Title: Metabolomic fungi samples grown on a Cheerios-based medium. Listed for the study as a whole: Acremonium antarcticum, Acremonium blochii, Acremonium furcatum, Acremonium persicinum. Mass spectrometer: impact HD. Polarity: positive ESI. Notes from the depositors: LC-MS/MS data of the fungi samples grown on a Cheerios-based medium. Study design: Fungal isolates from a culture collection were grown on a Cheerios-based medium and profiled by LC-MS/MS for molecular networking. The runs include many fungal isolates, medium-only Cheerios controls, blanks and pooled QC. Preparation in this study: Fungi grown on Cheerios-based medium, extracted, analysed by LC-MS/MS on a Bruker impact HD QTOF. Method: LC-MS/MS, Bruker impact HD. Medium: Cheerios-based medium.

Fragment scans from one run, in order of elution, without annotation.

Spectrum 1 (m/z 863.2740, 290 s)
ions = [(583.179, 100), (863.274, 82), (303.083, 29), (584.182, 27), (407.127, 14), (565.170, 14), (285.072, 9), (195.064, 9), (669.216, 8), (585.184, 8), (479.130, 7), (601.188, 7), (321.094, 6), (566.174, 5), (389.117, 5), (217.046, 5), (370.162, 4), (408.135, 4)]

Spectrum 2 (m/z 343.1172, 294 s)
ions = [(343.118, 100), (287.055, 53), (301.070, 22), (288.058, 10), (259.060, 8), (302.073, 5), (233.045, 3), (213.052, 2), (313.072, 2), (289.060, 1), (313.108, 1), (275.058, 1), (123.078, 1)]

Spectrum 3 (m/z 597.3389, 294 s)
ions = [(393.085, 100), (537.320, 48), (123.040, 26), (394.092, 24), (395.084, 20), (181.083, 18), (137.057, 15), (538.323, 14), (307.153, 13), (209.078, 13), (253.104, 13), (195.094, 12), (293.134, 11), (337.161, 11), (121.059, 10), (373.128, 10), (295.154, 9), (195.070, 9)]

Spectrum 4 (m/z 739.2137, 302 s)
ions = [(475.040, 100), (473.043, 93), (477.037, 30), (437.022, 27), (439.018, 21), (474.046, 21), (476.044, 20), (427.019, 14), (425.022, 14), (441.019, 7), (440.021, 6), (739.214, 6), (737.218, 5), (457.028, 5), (478.042, 5), (438.022, 5), (429.016, 4), (455.033, 4)]

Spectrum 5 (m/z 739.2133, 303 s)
ions = [(475.040, 100), (473.042, 65), (439.021, 36), (477.040, 32), (437.020, 31), (425.026, 18), (427.020, 16), (123.041, 16), (237.110, 15), (474.041, 14), (295.149, 14), (737.228, 13), (123.080, 12), (476.038, 11), (307.148, 11), (195.101, 11), (253.104, 11), (441.019, 11)]

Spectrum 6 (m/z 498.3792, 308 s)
ions = [(236.148, 100), (498.379, 68), (123.039, 14), (480.367, 11), (237.153, 10), (144.099, 9), (481.374, 8), (181.079, 7), (179.067, 6), (123.079, 5), (237.109, 5), (95.088, 5), (235.135, 5), (188.154, 4), (495.341, 4), (121.060, 4), (193.083, 4), (209.077, 4)]

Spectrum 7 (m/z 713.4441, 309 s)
ions = [(713.444, 100), (123.041, 11), (237.109, 10), (195.097, 9), (197.076, 8), (179.104, 8), (295.150, 8), (251.123, 7), (209.077, 6), (137.059, 6), (255.116, 6), (163.070, 6), (169.085, 5), (151.073, 5), (165.089, 5), (253.103, 5), (351.181, 5), (123.081, 4)]

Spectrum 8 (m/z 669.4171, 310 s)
ions = [(669.421, 100), (123.040, 12), (137.054, 8), (193.082, 6), (369.186, 5), (253.101, 5), (255.120, 5), (666.456, 4), (237.107, 4), (474.381, 4), (383.169, 4), (181.087, 4), (353.160, 3), (235.129, 3), (195.099, 3), (197.078, 3), (251.123, 3), (179.066, 3)]

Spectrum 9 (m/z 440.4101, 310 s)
ions = [(340.321, 100), (283.263, 61), (440.410, 53), (341.325, 23), (300.289, 16), (102.090, 11), (284.266, 11), (123.115, 4), (301.291, 3), (384.346, 3), (342.329, 2), (85.065, 2)]

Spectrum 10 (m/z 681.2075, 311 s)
ions = [(475.041, 100), (473.043, 94), (477.039, 32), (437.021, 30), (439.018, 25), (427.019, 24), (476.043, 23), (474.046, 21), (425.021, 16), (679.209, 7), (441.015, 7), (681.208, 7), (478.041, 7), (438.025, 7), (429.016, 6), (457.030, 6), (440.024, 5), (455.029, 5)]

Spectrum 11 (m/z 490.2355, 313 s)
ions = [(226.062, 100), (228.060, 31), (227.066, 11), (137.054, 5), (123.083, 5), (162.087, 5), (255.124, 4), (97.066, 4), (229.062, 3), (433.264, 3), (209.073, 3), (123.114, 3), (139.071, 3), (81.069, 3), (141.069, 3), (227.034, 3), (163.072, 3), (99.041, 3)]

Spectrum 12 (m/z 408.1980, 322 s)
ions = [(201.012, 100), (202.014, 33), (199.015, 26), (187.031, 10), (151.073, 8), (165.053, 8), (185.036, 7), (200.017, 6), (173.015, 5), (203.020, 5), (137.094, 4), (123.080, 4), (123.040, 3), (149.133, 3), (135.116, 3), (241.044, 2), (177.165, 2), (93.070, 2)]

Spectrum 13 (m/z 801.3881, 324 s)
ions = [(199.015, 100), (403.166, 22), (150.054, 17), (385.157, 10), (239.047, 10), (200.017, 8), (375.173, 7), (421.209, 6), (305.111, 6), (149.094, 5), (137.055, 5), (171.019, 5), (201.010, 5), (253.105, 5), (205.160, 5), (197.077, 5), (295.151, 4), (223.091, 4)]

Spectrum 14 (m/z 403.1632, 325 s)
ions = [(199.014, 100), (201.012, 21), (360.133, 16), (197.000, 9), (200.018, 6), (121.100, 4), (123.077, 3), (361.140, 3), (205.158, 3), (213.031, 3), (135.115, 3), (109.066, 2)]

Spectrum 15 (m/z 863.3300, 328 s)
ions = [(443.161, 100), (445.158, 34), (444.165, 23), (461.100, 13), (375.127, 12), (459.100, 10), (123.042, 9), (446.158, 8), (97.063, 7), (197.076, 7), (220.995, 7), (427.160, 7), (377.113, 6), (255.124, 5), (137.056, 5), (357.111, 5), (237.109, 5), (252.125, 5)]

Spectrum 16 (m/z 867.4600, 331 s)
ions = [(434.233, 100), (416.222, 78), (230.044, 41), (248.055, 35), (435.236, 31), (417.225, 24), (216.065, 21), (173.131, 8), (258.076, 7), (231.047, 5), (230.080, 5), (249.058, 4), (436.240, 4), (418.228, 4), (217.067, 3), (232.058, 3), (189.162, 2), (244.096, 2)]

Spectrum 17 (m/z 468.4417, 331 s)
ions = [(368.352, 100), (311.294, 64), (468.441, 52), (369.356, 23), (328.322, 16), (102.090, 13), (312.297, 13), (123.115, 4), (370.360, 4), (85.063, 4), (329.322, 4), (184.170, 3), (412.380, 2)]

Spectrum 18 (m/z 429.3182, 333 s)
ions = [(429.319, 100), (201.013, 2), (261.131, 1), (123.044, 1), (181.082, 1), (199.014, 1), (227.993, 1), (161.131, 1), (220.997, 1), (123.116, 1), (121.099, 1), (230.040, 1), (267.124, 1), (109.099, 1), (173.133, 1), (107.084, 1), (111.078, 1), (163.147, 1)]

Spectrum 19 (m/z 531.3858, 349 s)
ions = [(531.385, 100), (123.040, 14), (209.078, 8), (179.068, 6), (181.086, 6), (183.061, 6), (137.056, 5), (255.122, 5), (267.119, 4), (311.148, 4), (197.081, 4), (123.083, 3), (253.141, 3), (223.093, 3), (165.088, 3), (195.101, 3), (517.216, 3), (529.381, 3)]

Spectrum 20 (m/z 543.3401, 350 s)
ions = [(407.241, 100), (543.342, 62), (408.245, 22), (487.276, 5), (409.248, 4), (123.040, 3), (232.131, 3), (151.072, 2), (237.108, 2), (195.097, 2)]

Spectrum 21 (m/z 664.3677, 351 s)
ions = [(664.369, 100), (123.040, 18), (223.093, 16), (255.120, 14), (123.080, 14), (211.091, 14), (137.095, 13), (197.078, 12), (546.305, 11), (137.057, 10), (209.078, 10), (251.127, 9), (311.146, 9), (193.084, 9), (253.105, 9), (195.098, 9), (181.083, 9), (295.151, 8)]

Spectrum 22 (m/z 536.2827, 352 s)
ions = [(321.181, 100), (395.254, 41), (322.185, 10), (307.149, 10), (469.328, 10), (265.190, 9), (367.259, 8), (339.192, 7), (396.256, 7), (293.181, 6), (317.151, 6), (265.113, 5), (293.135, 5), (123.039, 5), (476.300, 4), (151.073, 3), (267.120, 3), (289.152, 3)]

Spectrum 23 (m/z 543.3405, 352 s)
ions = [(407.240, 100), (543.340, 40), (408.244, 21), (322.183, 7), (321.181, 6), (396.260, 5), (323.185, 4), (123.040, 3), (181.082, 3), (409.243, 3), (232.133, 2), (487.285, 2)]

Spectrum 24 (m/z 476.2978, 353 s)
ions = [(476.298, 100), (474.282, 61), (418.221, 10), (420.238, 6), (419.224, 3), (305.170, 3), (277.139, 2), (421.236, 2), (473.343, 2), (123.078, 1)]

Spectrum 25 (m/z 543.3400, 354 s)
ions = [(407.240, 100), (334.084, 57), (543.340, 34), (336.081, 33), (408.243, 23), (181.083, 21), (335.086, 21), (209.076, 17), (123.042, 14), (95.085, 11), (123.079, 10), (255.118, 9), (253.104, 9), (541.297, 8), (183.061, 8), (337.081, 7), (197.077, 7), (195.099, 7)]

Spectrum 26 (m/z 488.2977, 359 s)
ions = [(488.298, 100), (432.235, 10), (209.080, 2), (434.250, 2), (433.237, 2), (358.164, 1), (264.123, 1), (123.041, 1), (431.347, 1), (137.056, 1), (123.081, 1), (255.123, 1), (199.015, 1), (195.097, 1), (227.072, 1), (97.063, 1), (283.118, 1), (241.086, 1)]

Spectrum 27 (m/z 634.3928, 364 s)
ions = [(634.393, 100), (578.329, 12), (329.159, 8), (123.040, 8), (385.167, 5), (209.080, 5), (177.089, 5), (251.122, 5), (105.032, 5), (237.108, 4), (181.082, 4), (255.120, 4), (295.151, 4), (271.117, 4), (195.097, 4), (631.446, 4), (137.055, 3), (165.052, 3)]

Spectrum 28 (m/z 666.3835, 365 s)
ions = [(407.239, 100), (408.243, 24), (295.150, 24), (266.149, 12), (309.167, 12), (151.071, 11), (423.236, 8), (123.041, 8), (280.164, 7), (296.158, 6), (152.080, 5), (181.083, 5), (237.110, 5), (166.096, 4), (567.315, 4), (409.243, 4), (137.056, 3), (255.116, 3)]

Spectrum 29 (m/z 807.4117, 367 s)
ions = [(263.054, 100), (151.038, 53), (245.044, 22), (264.058, 13), (657.378, 13), (658.383, 8), (639.363, 8), (640.372, 7), (123.040, 7), (152.042, 6), (265.059, 5), (137.058, 4), (515.245, 4), (329.159, 4), (502.314, 4), (255.122, 4), (246.051, 3), (181.083, 3)]

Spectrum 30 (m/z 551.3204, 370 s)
ions = [(551.320, 100), (495.258, 23), (181.083, 6), (137.056, 6), (197.078, 5), (207.100, 5), (496.266, 5), (549.365, 5), (123.040, 5), (209.077, 4), (263.123, 4), (195.100, 4), (279.120, 4), (307.154, 4), (223.096, 4), (335.181, 4), (177.090, 4), (179.064, 3)]

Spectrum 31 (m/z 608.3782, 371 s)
ions = [(608.379, 100), (407.241, 18), (237.109, 13), (605.432, 13), (307.151, 13), (195.099, 12), (137.057, 12), (193.084, 11), (181.082, 9), (552.321, 9), (165.049, 9), (197.079, 9), (367.168, 9), (235.128, 8), (293.134, 8), (267.119, 8), (333.209, 8), (337.165, 8)]

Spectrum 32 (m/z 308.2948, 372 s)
ions = [(72.044, 100), (308.295, 62), (114.090, 47), (142.121, 46), (128.105, 40), (156.137, 32), (95.085, 25), (109.099, 23), (170.153, 23), (100.075, 17), (83.085, 14), (198.183, 13), (81.070, 13), (212.202, 12), (184.169, 12), (121.100, 11), (238.216, 10), (97.101, 9)]

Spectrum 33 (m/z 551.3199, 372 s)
ions = [(551.320, 100), (495.259, 15), (123.041, 6), (549.345, 4), (237.112, 4), (123.078, 3), (195.098, 3), (209.077, 3), (193.081, 2), (221.118, 2), (137.059, 2), (251.126, 2), (439.194, 2), (179.064, 2), (496.258, 2), (293.133, 2), (223.090, 2), (207.093, 2)]

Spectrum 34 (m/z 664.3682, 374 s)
ions = [(307.151, 100), (293.136, 85), (407.241, 82), (309.166, 47), (375.191, 42), (449.265, 42), (421.221, 34), (151.072, 28), (266.147, 25), (123.039, 19), (423.235, 17), (308.154, 15), (347.195, 15), (565.296, 13), (138.064, 13), (435.240, 13), (393.223, 13), (294.140, 12)]

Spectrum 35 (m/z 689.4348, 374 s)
ions = [(689.435, 100), (625.155, 8), (633.371, 5), (385.183, 4), (329.157, 4), (123.040, 4), (253.106, 3), (181.083, 3), (517.323, 3), (137.055, 3), (195.099, 3), (197.078, 3), (183.063, 2), (369.190, 2), (295.150, 2), (123.082, 2), (325.162, 2), (211.093, 2)]

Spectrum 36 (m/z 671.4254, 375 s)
ions = [(671.425, 100), (360.214, 35), (407.241, 31), (361.217, 7), (408.242, 6), (615.364, 3), (123.040, 2), (535.322, 2), (409.245, 2), (181.082, 2), (450.267, 2), (195.101, 1), (137.058, 1), (279.156, 1), (489.201, 1), (237.112, 1), (197.077, 1), (311.148, 1)]

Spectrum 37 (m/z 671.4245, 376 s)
ions = [(671.425, 100), (407.241, 55), (360.214, 47), (408.244, 13), (361.218, 10), (615.361, 4), (151.070, 3), (409.246, 2), (123.040, 2), (669.405, 2), (362.220, 2), (616.369, 2), (219.123, 2), (181.083, 2), (279.155, 1), (138.064, 1), (255.120, 1), (179.066, 1)]

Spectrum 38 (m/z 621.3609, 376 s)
ions = [(621.361, 100), (521.308, 6), (519.294, 4), (565.303, 2), (522.306, 2), (619.437, 2), (618.360, 1), (566.302, 1), (540.010, 1), (520.295, 1), (619.367, 1), (477.991, 1), (209.079, 1), (181.086, 1), (329.158, 1)]

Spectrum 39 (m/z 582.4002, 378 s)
ions = [(232.132, 100), (230.117, 86), (276.123, 80), (322.128, 52), (304.118, 36), (204.137, 29), (294.134, 28), (248.127, 24), (169.048, 23), (233.136, 19), (258.112, 17), (202.122, 16), (231.120, 14), (302.102, 13), (277.124, 13), (260.128, 12), (278.137, 9), (323.131, 9)]

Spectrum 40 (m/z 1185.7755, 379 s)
ions = [(604.382, 100), (602.367, 95), (603.371, 60), (605.387, 39), (689.435, 12), (690.439, 7), (606.389, 6), (601.292, 5), (607.287, 4), (602.297, 3), (237.108, 3), (271.113, 3), (608.294, 3), (209.083, 3), (478.253, 3), (767.468, 3), (603.283, 3), (253.109, 2)]

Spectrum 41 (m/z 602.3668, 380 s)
ions = [(602.367, 100), (546.304, 11), (548.319, 4), (547.308, 3), (428.240, 2), (528.294, 1), (490.241, 1), (472.233, 1), (502.316, 1), (353.175, 1), (123.042, 1), (251.108, 1), (279.102, 1), (181.083, 1), (209.079, 1), (549.320, 1), (377.194, 1), (255.120, 1)]

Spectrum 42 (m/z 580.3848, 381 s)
ions = [(230.118, 100), (276.122, 33), (274.108, 30), (322.129, 29), (232.135, 23), (123.042, 17), (237.107, 16), (209.078, 15), (165.090, 14), (253.105, 13), (304.117, 13), (251.125, 13), (265.105, 12), (277.131, 12), (137.057, 11), (202.120, 11), (179.035, 11), (323.145, 10)]

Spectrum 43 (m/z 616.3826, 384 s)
ions = [(616.382, 100), (560.320, 10), (562.335, 5), (561.320, 3), (563.337, 1), (486.246, 1), (504.254, 1), (123.040, 1), (246.148, 1), (290.136, 1), (255.122, 1)]

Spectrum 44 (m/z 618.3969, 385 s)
ions = [(618.396, 100), (616.383, 76), (560.318, 8), (562.332, 7), (329.157, 4), (369.169, 3), (295.094, 3), (197.078, 3), (313.162, 3), (181.083, 3), (561.316, 3), (123.042, 3), (255.119, 3), (540.005, 3), (563.332, 2), (195.096, 2), (237.108, 2), (615.457, 2)]

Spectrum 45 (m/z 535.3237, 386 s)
ions = [(535.324, 100), (479.262, 11), (123.041, 4), (533.386, 4), (480.262, 2), (197.076, 2), (181.082, 2), (179.105, 2), (237.109, 2), (307.151, 2), (195.098, 2), (193.080, 2), (255.120, 2), (532.381, 2), (221.114, 1), (151.072, 1), (329.157, 1), (533.289, 1)]

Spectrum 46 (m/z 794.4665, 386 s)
ions = [(407.240, 100), (535.324, 50), (423.236, 37), (408.244, 27), (279.157, 24), (123.040, 23), (295.152, 22), (266.148, 19), (209.078, 15), (137.056, 15), (551.314, 13), (536.330, 12), (223.094, 11), (179.068, 10), (181.081, 9), (695.399, 9), (343.116, 9), (280.164, 9)]

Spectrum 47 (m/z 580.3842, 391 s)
ions = [(580.385, 100), (404.242, 28), (302.175, 22), (478.316, 21), (362.232, 15), (330.170, 15), (348.180, 13), (376.248, 8), (524.321, 8), (405.247, 8), (479.320, 7), (246.111, 6), (228.101, 6), (202.122, 6), (422.256, 5), (303.177, 4), (506.311, 4), (274.108, 4)]

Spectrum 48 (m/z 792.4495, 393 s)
ions = [(407.240, 100), (421.217, 93), (307.152, 75), (293.136, 56), (137.055, 29), (422.221, 27), (408.243, 23), (123.040, 23), (197.078, 18), (549.304, 17), (266.149, 17), (181.082, 16), (211.098, 15), (789.546, 14), (309.164, 14), (151.074, 13), (369.189, 12), (209.078, 12)]

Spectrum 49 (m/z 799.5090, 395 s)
ions = [(799.508, 100), (663.408, 18), (279.156, 15), (407.240, 10), (488.298, 7), (664.411, 6), (184.073, 4), (743.447, 4), (360.215, 3), (280.160, 3), (797.491, 3), (266.149, 2), (408.243, 2), (209.077, 2), (123.041, 2), (429.198, 2), (489.298, 2), (137.056, 2)]

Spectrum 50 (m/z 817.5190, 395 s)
ions = [(817.518, 100), (815.477, 12), (197.078, 10), (443.225, 9), (195.096, 7), (267.119, 7), (184.072, 6), (459.217, 6), (253.106, 6), (329.155, 6), (123.041, 6), (814.515, 6), (815.418, 5), (255.121, 5), (211.094, 5), (269.136, 5), (181.083, 5), (399.200, 5)]

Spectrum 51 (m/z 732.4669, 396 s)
ions = [(732.467, 100), (730.451, 11), (676.403, 5), (677.407, 2), (674.389, 1), (602.333, 1)]

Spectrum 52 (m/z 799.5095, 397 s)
ions = [(799.509, 100), (407.240, 43), (488.298, 34), (663.410, 13), (489.301, 9), (408.246, 7), (664.412, 5), (219.122, 4), (184.072, 3), (151.072, 3), (490.304, 2), (123.040, 2), (279.154, 2), (409.246, 1), (360.212, 1), (578.353, 1), (266.147, 1), (223.095, 1)]

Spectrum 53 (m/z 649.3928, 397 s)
ions = [(649.391, 100), (448.305, 17), (646.434, 15), (593.334, 13), (204.139, 12), (123.041, 11), (193.082, 11), (137.057, 9), (329.155, 9), (237.108, 8), (647.434, 8), (255.120, 7), (548.357, 7), (298.145, 7), (279.156, 7), (647.508, 6), (647.376, 6), (181.082, 6)]

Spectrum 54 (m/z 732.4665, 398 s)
ions = [(732.466, 100), (730.451, 13), (676.403, 6), (677.406, 2), (674.388, 1), (602.333, 1), (620.338, 1)]

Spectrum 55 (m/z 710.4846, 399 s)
ions = [(330.133, 100), (376.139, 87), (284.127, 72), (302.138, 65), (348.143, 57), (286.143, 42), (386.196, 41), (394.149, 26), (312.122, 26), (358.128, 26), (404.206, 24), (331.136, 21), (332.148, 19), (314.138, 17), (358.201, 17), (377.143, 17), (256.133, 16), (374.123, 16)]

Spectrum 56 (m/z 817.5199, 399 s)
ions = [(817.519, 100), (761.458, 3), (762.457, 1), (814.526, 1), (645.409, 1), (732.463, 1), (815.520, 1), (209.075, 1), (385.184, 1), (646.410, 1), (195.097, 1)]

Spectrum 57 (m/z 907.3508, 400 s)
ions = [(907.350, 100), (651.410, 19), (652.413, 8), (407.241, 5), (488.300, 3), (649.387, 2), (123.039, 2), (237.109, 2), (209.078, 2), (904.554, 2), (195.098, 2), (181.080, 2), (905.464, 2), (443.219, 2), (137.055, 2), (279.157, 2), (448.197, 1), (903.540, 1)]

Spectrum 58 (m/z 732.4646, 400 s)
ions = [(732.465, 100), (730.449, 90), (674.388, 6), (676.401, 5), (279.156, 4), (675.392, 2), (677.404, 2)]

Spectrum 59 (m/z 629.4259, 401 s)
ions = [(277.142, 100), (203.069, 70), (305.137, 53), (221.079, 39), (249.146, 29), (161.058, 26), (249.074, 25), (379.211, 24), (175.074, 23), (351.217, 21), (323.146, 18), (278.145, 16), (123.040, 14), (627.385, 13), (193.083, 12), (231.065, 12), (181.083, 12), (295.153, 11)]

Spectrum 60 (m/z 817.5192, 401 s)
ions = [(817.519, 100), (814.521, 5), (761.456, 3), (181.082, 3), (815.528, 3), (209.076, 2), (237.109, 2), (123.041, 2), (255.119, 2), (197.077, 2), (195.097, 2), (137.054, 2), (311.144, 2), (193.082, 2), (295.147, 1), (329.153, 1), (399.192, 1), (407.239, 1)]

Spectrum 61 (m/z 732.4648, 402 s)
ions = [(732.465, 100), (730.451, 22), (676.401, 5), (674.386, 3), (209.078, 2), (677.404, 2), (123.039, 2), (197.077, 2), (137.056, 2), (237.110, 2), (255.123, 2), (329.156, 1), (195.097, 1), (279.154, 1), (223.093, 1), (602.332, 1), (181.081, 1), (504.275, 1)]

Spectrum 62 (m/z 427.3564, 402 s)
ions = [(427.357, 100), (175.111, 18), (409.344, 18), (147.115, 13), (109.099, 12), (157.100, 12), (159.115, 11), (95.084, 10), (135.116, 10), (161.132, 8), (133.100, 7), (81.069, 7), (123.040, 7), (107.085, 7), (410.352, 7), (145.101, 7), (185.132, 7), (121.101, 6)]

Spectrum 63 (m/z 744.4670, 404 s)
ions = [(744.467, 100), (688.405, 6), (690.418, 4), (689.407, 2), (691.421, 1), (614.329, 1), (632.342, 1), (616.343, 1), (123.040, 1), (342.131, 1), (343.121, 1)]

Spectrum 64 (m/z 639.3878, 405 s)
ions = [(307.081, 100), (279.086, 85), (263.091, 81), (261.075, 70), (233.080, 68), (317.138, 64), (219.064, 58), (639.387, 45), (235.096, 34), (215.069, 33), (275.127, 33), (289.143, 33), (335.148, 26), (217.085, 25), (325.093, 23), (243.064, 23), (187.074, 21), (289.071, 20)]

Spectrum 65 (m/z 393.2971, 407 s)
ions = [(393.298, 100), (149.023, 56), (281.172, 7), (150.026, 6), (193.083, 3), (109.100, 3), (391.246, 3), (209.077, 3), (221.115, 2), (391.211, 2), (223.094, 2), (391.300, 2), (163.073, 2), (123.038, 2), (163.108, 2), (179.067, 2), (121.100, 2), (335.213, 2)]

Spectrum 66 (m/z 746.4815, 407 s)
ions = [(744.466, 100), (746.481, 71), (343.118, 32), (663.409, 21), (123.040, 8), (209.076, 7), (664.413, 7), (342.135, 6), (195.097, 6), (137.056, 5), (377.323, 5), (385.180, 5), (181.082, 4), (329.153, 4), (255.120, 4), (237.110, 4), (688.410, 4), (690.428, 3)]

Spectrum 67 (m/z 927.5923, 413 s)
ions = [(927.592, 100), (616.379, 16), (407.238, 14), (279.157, 7), (617.384, 5), (219.122, 5), (408.245, 4), (663.404, 4), (151.071, 4), (266.148, 4), (347.205, 3), (360.210, 2), (664.405, 2), (535.328, 2), (618.388, 1), (925.626, 1), (123.042, 1), (488.301, 1)]

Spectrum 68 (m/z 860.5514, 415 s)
ions = [(860.551, 100), (858.536, 10), (804.490, 3), (805.491, 1)]

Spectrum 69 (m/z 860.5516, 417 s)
ions = [(860.552, 100), (858.535, 12), (804.488, 3), (805.491, 1), (802.471, 1)]

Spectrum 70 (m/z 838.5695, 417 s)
ions = [(402.156, 100), (384.144, 50), (448.161, 44), (458.218, 42), (514.281, 35), (356.149, 31), (420.166, 28), (338.139, 23), (403.157, 22), (430.150, 22), (374.160, 18), (504.223, 16), (440.209, 16), (459.221, 14), (385.146, 12), (476.228, 12), (532.289, 11), (449.165, 11)]

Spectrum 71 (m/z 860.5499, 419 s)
ions = [(860.549, 100), (858.534, 59), (804.487, 3), (802.472, 2), (805.490, 1)]

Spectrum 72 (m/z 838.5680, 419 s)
ions = [(338.138, 100), (402.154, 92), (458.218, 77), (514.283, 62), (384.142, 57), (486.289, 56), (440.206, 55), (412.216, 51), (356.148, 48), (588.355, 42), (448.160, 40), (123.040, 35), (456.201, 32), (420.164, 31), (459.218, 29), (532.293, 28), (374.156, 26), (357.151, 25)]

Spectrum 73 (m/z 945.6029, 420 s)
ions = [(945.603, 100), (942.600, 4), (941.602, 3), (889.545, 2), (407.242, 2), (943.609, 2), (181.082, 2), (123.040, 1), (197.078, 1), (237.107, 1), (195.096, 1), (353.199, 1), (381.182, 1), (253.104, 1), (293.170, 1), (219.120, 1), (341.154, 1), (471.217, 1)]

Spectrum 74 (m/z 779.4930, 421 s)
ions = [(779.493, 100), (777.478, 87), (721.416, 5), (723.427, 5), (722.419, 2)]
